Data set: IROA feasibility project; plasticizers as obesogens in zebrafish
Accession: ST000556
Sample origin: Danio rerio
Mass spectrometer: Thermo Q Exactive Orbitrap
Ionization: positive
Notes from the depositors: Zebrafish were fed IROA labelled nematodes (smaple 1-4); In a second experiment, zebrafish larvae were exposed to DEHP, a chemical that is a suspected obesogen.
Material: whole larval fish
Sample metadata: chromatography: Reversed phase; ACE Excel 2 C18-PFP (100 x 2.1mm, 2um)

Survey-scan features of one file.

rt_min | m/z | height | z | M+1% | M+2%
0.06 | 153.089 | 3.8e5 | - | - | -
0.06 | 144.982 | 4.3e6 | - | - | -
0.06 | 90.008 | 3.7e6 | - | - | -
0.06 | 146.980 | 1.8e6 | - | - | -
0.06 | 113.046 | 1.5e6 | - | - | -
0.06 | 129.041 | 1.5e6 | - | - | -
0.06 | 91.505 | 1.1e6 | - | - | -
0.06 | 101.508 | 6.7e5 | - | - | -
0.06 | 126.077 | 3.7e5 | - | - | -
0.06 | 103.955 | 3.5e5 | - | - | -
0.06 | 434.230 | 1.1e7 | 1 | 30 | 5
0.06 | 338.342 | 7.5e6 | 1 | 25 | 3
0.06 | 287.888 | 2.2e6 | - | - | -
0.06 | 237.660 | 1.6e6 | - | - | -
0.06 | 74.097 | 1.6e6 | - | - | -
0.06 | 172.956 | 1.4e6 | 1 | 7 | -
0.06 | 200.995 | 1.3e6 | - | - | -
0.06 | 217.147 | 1.3e6 | 2 | 33 | -
0.06 | 77.500 | 8.0e5 | - | - | -
0.06 | 88.076 | 5.6e5 | - | - | -
0.06 | 242.283 | 4.3e5 | - | - | -
0.06 | 77.001 | 4.2e5 | - | - | -
0.06 | 438.265 | 3.8e5 | - | - | -
0.06 | 101.071 | 2.2e6 | - | - | -
0.06 | 124.087 | 1.0e6 | - | - | -
0.06 | 247.166 | 6.9e5 | - | - | -
0.06 | 166.097 | 5.9e5 | - | - | -
0.07 | 110.020 | 1.9e8 | - | - | -
0.07 | 89.507 | 6.5e7 | - | - | -
0.07 | 111.020 | 3.7e7 | - | - | -
0.07 | 110.521 | 1.9e7 | 1 | 13 | 6
0.07 | 109.522 | 1.9e7 | - | - | -
0.07 | 112.018 | 1.5e7 | - | - | -
0.07 | 99.013 | 1.4e7 | 1 | 7 | 2
0.07 | 109.023 | 1.2e7 | - | - | -
0.07 | 77.999 | 7.8e6 | - | - | -
0.07 | 89.008 | 7.0e6 | - | - | -
0.07 | 90.507 | 5.2e6 | - | - | -
0.07 | 88.509 | 4.2e6 | - | - | -
0.07 | 113.017 | 2.3e6 | - | - | -
0.07 | 91.505 | 2.1e6 | - | - | -
0.07 | 186.980 | 1.6e6 | 1 | 7 | 18
0.07 | 111.519 | 1.4e6 | - | - | -
0.07 | 138.995 | 1.1e6 | - | - | -
0.07 | 100.011 | 1.1e6 | - | - | -
0.07 | 163.990 | 8.0e5 | - | - | -
0.07 | 139.988 | 7.5e5 | - | - | -
0.07 | 104.107 | 7.4e5 | - | - | -
0.07 | 117.028 | 6.1e5 | - | - | -
0.07 | 286.891 | 5.6e5 | - | - | -
0.07 | 131.533 | 4.9e5 | - | - | -
0.07 | 224.011 | 4.9e5 | - | - | -
0.07 | 117.139 | 4.2e5 | - | - | -
0.07 | 127.961 | 3.4e5 | - | - | -
0.07 | 137.987 | 3.3e5 | - | - | -
0.07 | 98.512 | 2.2e8 | - | - | -
0.07 | 182.985 | 4.6e7 | 1 | 5 | 9
0.07 | 141.958 | 3.5e7 | 1 | 3 | 3
0.07 | 98.014 | 2.3e7 | - | - | -
0.07 | 99.512 | 1.8e7 | - | - | -
0.07 | 90.526 | 1.7e7 | - | - | -
0.07 | 113.963 | 1.6e7 | 1 | 1 | 2
0.07 | 97.515 | 1.4e7 | - | - | -
0.07 | 102.034 | 1.3e7 | - | - | -
0.07 | 100.510 | 6.4e6 | - | - | -
0.07 | 154.990 | 5.8e6 | 1 | 3 | 3
0.07 | 81.521 | 5.7e6 | - | - | -
0.07 | 181.988 | 5.0e6 | - | - | -
0.07 | 140.961 | 4.6e6 | - | - | -
0.07 | 159.969 | 4.1e6 | 1 | 1 | -
0.07 | 180.990 | 2.8e6 | - | - | -
0.07 | 167.013 | 2.5e6 | 1 | 5 | -
0.07 | 87.004 | 2.2e6 | - | - | -
0.07 | 112.967 | 2.2e6 | - | - | -
0.07 | 139.963 | 2.1e6 | - | - | -
0.07 | 148.474 | 1.2e6 | - | - | -
0.07 | 77.500 | 1.1e6 | - | - | -
0.07 | 131.974 | 9.2e5 | - | - | -
0.07 | 136.966 | 7.9e5 | - | - | -
0.07 | 107.517 | 6.4e5 | - | - | -
0.07 | 78.999 | 6.4e5 | - | - | -
0.07 | 105.520 | 6.3e5 | - | - | -
0.07 | 140.995 | 5.9e5 | - | - | -
0.07 | 122.964 | 4.7e5 | - | - | -
0.07 | 100.932 | 4.7e5 | - | - | -
0.07 | 102.509 | 4.5e5 | - | - | -
0.07 | 145.954 | 4.5e5 | - | - | -
0.07 | 142.978 | 4.4e5 | - | - | -
0.07 | 158.972 | 4.4e5 | - | - | -
0.07 | 305.898 | 4.4e5 | - | - | -
0.07 | 86.506 | 4.4e5 | - | - | -
0.07 | 152.994 | 4.3e5 | - | - | -
0.07 | 285.893 | 4.1e5 | - | - | -
0.07 | 259.893 | 4.0e5 | - | - | -
0.07 | 147.976 | 4.0e5 | - | - | -
0.07 | 78.501 | 3.7e5 | - | - | -
0.07 | 96.961 | 3.5e5 | - | - | -
0.07 | 185.982 | 3.5e5 | - | - | -
0.07 | 108.518 | 6.0e5 | - | - | -
0.07 | 162.998 | 5.8e5 | - | - | -
0.08 | 158.961 | 2.5e6 | - | - | -
0.08 | 130.966 | 1.9e6 | - | - | -
0.08 | 171.992 | 1.9e6 | 1 | 4 | 3
0.08 | 199.987 | 5.5e5 | - | - | -
0.08 | 119.013 | 3.6e5 | - | - | -
0.08 | 90.055 | 4.8e5 | - | - | -
0.09 | 148.977 | 6.7e5 | 1 | 2 | -
0.12 | 122.547 | 5.4e5 | - | - | -
0.16 | 176.972 | 4.3e5 | - | - | -
0.38 | 159.969 | 1.2e6 | - | - | -
0.55 | 139.982 | 6.7e5 | - | - | -
0.55 | 176.013 | 5.7e5 | 1 | 4 | -
0.56 | 120.023 | 4.5e6 | 1 | 2 | -
0.56 | 148.019 | 1.7e6 | 1 | 5 | -
0.56 | 125.002 | 3.5e5 | - | - | -
0.56 | 158.002 | 4.6e6 | 1 | 4 | 1
0.56 | 130.008 | 4.0e6 | 1 | 3 | -
0.56 | 143.040 | 1.5e6 | 1 | 5 | -
0.57 | 102.013 | 1.2e6 | - | - | -
0.57 | 106.992 | 5.9e5 | - | - | -
0.57 | 111.009 | 2.3e6 | - | - | -
0.58 | 88.521 | 3.7e5 | - | - | -
0.58 | 94.045 | 1.9e6 | - | - | -
0.58 | 105.003 | 1.4e6 | 1 | 13 | 17
0.58 | 169.045 | 1.2e6 | 1 | 14 | 17
0.58 | 91.524 | 7.0e5 | - | - | -
0.58 | 132.998 | 4.0e5 | - | - | -
0.59 | 90.526 | 9.9e7 | 1 | 0 | 3
0.59 | 128.019 | 4.0e7 | - | - | -
0.59 | 110.009 | 3.6e7 | - | - | -
0.59 | 82.537 | 2.8e7 | 1 | 1 | -
0.59 | 151.035 | 2.7e7 | 1 | 12 | 14
0.59 | 79.018 | 2.2e7 | 1 | 1 | 3
0.59 | 143.996 | 1.4e7 | 1 | 3 | 1
0.59 | 81.521 | 1.4e7 | - | - | -
0.59 | 70.013 | 1.1e7 | - | - | -
0.59 | 84.960 | 1.0e7 | 1 | 1 | 1
0.59 | 91.027 | 6.6e6 | - | - | -
0.59 | 130.017 | 5.7e6 | 1 | 4 | 2
0.59 | 102.034 | 5.2e6 | - | - | -
0.59 | 129.019 | 5.1e6 | 1 | 6 | 5
0.59 | 112.006 | 4.9e6 | 1 | 4 | 3
0.59 | 83.536 | 4.2e6 | - | - | -
0.59 | 111.009 | 3.9e6 | 1 | 8 | 4
0.59 | 102.970 | 3.4e6 | - | - | -
0.59 | 83.037 | 3.1e6 | 1 | 9 | -
0.59 | 146.029 | 2.1e6 | 1 | 11 | 17
0.59 | 156.014 | 1.7e6 | 1 | 13 | 16
0.59 | 73.532 | 1.6e6 | - | - | -
0.59 | 171.991 | 1.5e6 | 1 | 5 | -
0.59 | 86.993 | 1.4e6 | 1 | 14 | 19
0.59 | 100.033 | 1.4e6 | - | - | -
0.59 | 145.035 | 1.2e6 | - | - | -
0.59 | 216.950 | 1.0e6 | 1 | 17 | 16
0.59 | 82.022 | 8.9e5 | - | - | -
0.59 | 100.024 | 8.3e5 | - | - | -
0.59 | 162.007 | 8.3e5 | 1 | 3 | -
0.59 | 136.008 | 8.2e5 | - | - | -
0.59 | 150.014 | 8.2e5 | - | - | -
0.59 | 255.943 | 7.6e5 | - | - | -
0.59 | 142.989 | 6.6e5 | - | - | -
0.59 | 257.976 | 6.6e5 | 1 | 13 | 14
0.59 | 185.023 | 5.5e5 | - | - | -
0.59 | 100.029 | 5.0e5 | - | - | -
0.59 | 174.024 | 4.4e5 | - | - | -
0.59 | 133.983 | 4.4e5 | - | - | -
0.59 | 134.992 | 4.2e5 | - | - | -
0.59 | 97.991 | 3.9e5 | - | - | -
0.59 | 104.008 | 3.7e5 | - | - | -
0.59 | 169.975 | 3.7e5 | - | - | -
0.59 | 147.989 | 3.5e5 | - | - | -
0.59 | 125.986 | 5.9e7 | 1 | 3 | 1
0.59 | 99.531 | 1.8e7 | 1 | 0 | 3
0.59 | 88.023 | 7.9e6 | 1 | 1 | 3
0.59 | 167.012 | 7.0e6 | 1 | 5 | -
0.59 | 149.953 | 3.8e6 | 1 | 4 | 61
0.59 | 122.019 | 2.2e6 | - | - | -
0.59 | 190.979 | 1.9e6 | 1 | 5 | 59
0.59 | 214.916 | 1.8e6 | 1 | 4 | -
0.59 | 153.948 | 1.5e6 | - | - | -
0.59 | 129.979 | 1.4e6 | 1 | 2 | -
0.59 | 130.965 | 1.1e6 | - | - | -
0.59 | 91.024 | 1.1e6 | - | - | -
0.59 | 239.966 | 1.1e6 | 1 | 19 | 17
0.59 | 132.004 | 1.1e6 | 1 | 2 | -
0.59 | 91.542 | 1.1e6 | - | - | -
0.59 | 82.014 | 1.0e6 | 1 | 3 | 19
0.59 | 79.520 | 1.0e6 | - | - | -
0.59 | 232.928 | 9.2e5 | 1 | 4 | -
0.59 | 241.999 | 6.9e5 | - | - | -
0.59 | 97.534 | 5.6e5 | - | - | -
0.59 | 102.535 | 4.7e5 | - | - | -
0.59 | 198.940 | 4.6e5 | 1 | 13 | -
0.59 | 233.966 | 3.9e5 | - | - | -
0.59 | 167.963 | 8.3e5 | - | - | -
0.59 | 194.975 | 7.9e5 | 1 | 5 | -
0.59 | 144.992 | 6.3e5 | 1 | 19 | -
0.59 | 70.514 | 4.5e5 | - | - | -
0.59 | 169.960 | 4.5e5 | - | - | -
0.59 | 120.981 | 4.5e5 | - | - | -
